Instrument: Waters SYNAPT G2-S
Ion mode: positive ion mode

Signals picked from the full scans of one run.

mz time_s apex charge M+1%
205.122 263 2.0e3 - -
195.138 263 2.0e3 - -
119.086 263 1.9e3 - -
147.117 263 1.9e3 - -
199.022 263 1.9e3 - -
263.068 263 1.8e3 - -
407.108 263 1.8e3 - -
211.112 263 1.6e3 - -
137.133 263 1.6e3 - -
235.095 263 1.6e3 - -
217.087 263 1.3e3 - -
157.102 263 1.3e3 - -
109.102 263 1.2e3 - -
213.128 263 1.2e3 - -
203.071 263 1.2e3 - -
175.113 263 1.2e3 - -
159.080 263 1.1e3 - -
301.163 263 1.0e3 - -
187.112 263 1.0e3 - -
187.075 263 9.7e2 - -
189.128 263 9.3e2 - -
171.118 263 8.7e2 - -
207.138 263 8.2e2 - -
115.040 263 8.0e2 - -
175.149 263 8.0e2 - -
217.122 263 7.0e2 - -
337.162 263 6.1e2 - -
109.065 263 5.8e2 - -
152.063 263 5.1e2 - -
154.967 263 3.3e2 - -
325.164 263 3.2e2 - -
235.134 267 2.1e3 - -
275.126 267 1.9e3 - -
156.043 267 4.1e2 - -
209.928 267 3.0e2 - -
451.154 271 1.6e3 - -
233.153 271 1.3e3 - -
227.126 271 1.1e3 - -
460.106 271 1.1e3 - -
141.959 274 8.9e2 - -
317.135 274 7.4e2 - -
253.196 274 7.2e2 - -
232.996 274 7.0e2 - -
488.248 274 6.3e2 - -
177.958 274 2.8e2 - -
181.933 274 2.8e2 - -
291.121 279 1.7e3 - -
407.168 279 1.7e3 - -
229.142 279 1.4e3 - -
457.205 279 1.2e3 - -
273.110 279 1.2e3 - -
292.076 279 8.6e2 - -
223.170 279 7.3e2 - -
153.067 279 4.5e2 - -
454.215 279 4.4e2 - -
131.951 279 4.1e2 - -
181.074 279 3.0e2 - -
120.081 279 2.8e2 - -
113.941 279 2.3e2 - -
469.173 279 2.3e2 - -
165.091 283 2.3e3 - -
479.118 283 1.6e3 - -
279.120 283 1.5e3 - -
356.244 283 8.6e2 - -
207.105 283 6.9e2 - -
114.972 283 6.4e2 - -
259.093 283 3.3e2 - -
201.887 283 2.2e2 - -
191.144 287 2.3e3 - -
307.114 287 1.3e3 - -
373.148 287 7.7e2 - -
102.014 287 5.3e2 - -
433.144 287 3.8e2 - -
317.123 287 2.5e2 - -
209.939 291 6.9e2 - -
486.235 291 6.6e2 - -
220.113 291 4.3e2 - -
431.166 291 3.3e2 - -
219.102 291 2.6e2 - -
247.133 295 2.1e3 - -
349.090 295 1.6e3 - -
253.143 295 1.6e3 - -
144.993 295 1.2e3 - -
268.911 295 1.2e3 - -
218.929 295 8.5e2 - -
208.944 295 8.0e2 - -
137.060 295 6.6e2 - -
199.182 295 2.8e2 - -
180.102 299 2.1e3 - -
209.117 299 2.0e3 - -
190.934 299 1.9e3 - -
325.069 299 1.7e3 - -
112.956 299 1.0e3 - -
245.118 299 9.8e2 - -
305.187 299 8.1e2 - -
142.967 299 7.4e2 - -
171.150 299 7.0e2 - -
427.157 299 5.7e2 - -
467.190 299 4.1e2 - -
124.956 299 3.2e2 - -
111.969 299 3.1e2 - -
385.147 302 2.3e3 1 22
181.087 302 1.9e3 - -
151.923 302 1.0e3 - -
429.237 302 4.4e2 - -
341.121 307 1.1e3 - -
159.957 307 9.3e2 - -
236.939 307 8.4e2 - -
305.104 307 7.2e2 - -
110.010 307 4.9e2 - -
192.949 307 4.8e2 - -
103.055 307 3.4e2 - -
179.918 307 3.4e2 - -
130.009 307 3.1e2 - -
282.222 307 3.0e2 - -
145.931 307 2.5e2 - -
213.923 307 1.9e2 - -
318.228 311 1.1e3 - -
116.951 311 3.4e2 - -
309.937 311 3.2e2 - -
101.941 311 2.8e2 - -
129.015 311 2.5e2 - -
125.097 315 2.0e3 - -
297.168 315 1.8e3 - -
217.159 315 1.7e3 - -
370.222 315 8.2e2 - -
191.941 315 6.7e2 - -
250.900 315 4.5e2 - -
117.960 315 3.2e2 - -
150.914 315 2.5e2 - -
126.972 319 1.1e3 - -
407.132 319 9.3e2 - -
239.059 319 8.9e2 - -
321.108 319 8.1e2 - -
167.918 319 7.7e2 - -
156.043 319 5.0e2 - -
138.054 319 2.5e2 - -
178.124 319 1.8e2 - -
203.107 323 2.1e3 - -
199.021 323 1.3e3 - -
130.967 323 9.3e2 - -
316.213 323 8.0e2 - -
331.209 323 7.2e2 - -
149.023 323 3.2e2 - -
103.957 323 2.3e2 - -
115.055 327 2.4e3 - -
255.210 327 2.1e3 - -
175.076 327 2.0e3 - -
440.165 327 1.4e3 - -
205.122 327 1.4e3 - -
125.987 327 1.2e3 - -
301.128 327 9.6e2 - -
331.205 327 5.0e2 - -
237.148 330 1.5e3 - -
210.034 330 2.0e2 - -
166.085 335 1.3e3 - -
191.143 335 1.0e3 - -
223.907 335 5.4e2 - -
410.151 335 4.2e2 - -
138.990 335 3.7e2 - -
415.158 335 3.3e2 - -
387.139 339 1.5e3 - -
181.934 339 4.2e2 - -
297.167 343 2.3e3 - -
269.136 343 2.1e3 - -
130.051 343 1.2e3 - -
141.984 343 5.6e2 - -
167.071 347 7.9e2 - -
149.060 347 6.4e2 - -
128.063 352 2.3e3 - -
143.086 352 2.3e3 - -
425.141 352 1.9e3 - -
157.102 352 1.9e3 - -
197.133 352 1.8e3 - -
211.148 352 1.6e3 - -
155.086 355 2.3e3 - -
245.117 355 2.1e3 - -
265.107 355 1.9e3 - -
169.102 355 1.7e3 - -
141.070 355 1.7e3 - -
185.133 355 1.6e3 - -
165.070 355 1.4e3 - -
236.168 355 1.4e3 - -
173.096 355 1.1e3 - -
445.146 355 1.1e3 - -
427.156 355 1.1e3 - -
181.102 355 9.3e2 - -
387.198 355 9.0e2 - -
483.150 355 6.8e2 - -
261.131 355 3.8e2 - -
217.122 359 1.4e3 - -
180.102 359 1.3e3 - -
187.112 359 1.3e3 - -
214.987 359 9.3e2 - -
191.070 359 8.6e2 - -
203.070 367 2.3e3 - -
147.081 367 2.2e3 - -
225.164 367 1.8e3 - -
397.255 367 1.3e3 - -
179.070 367 1.2e3 - -
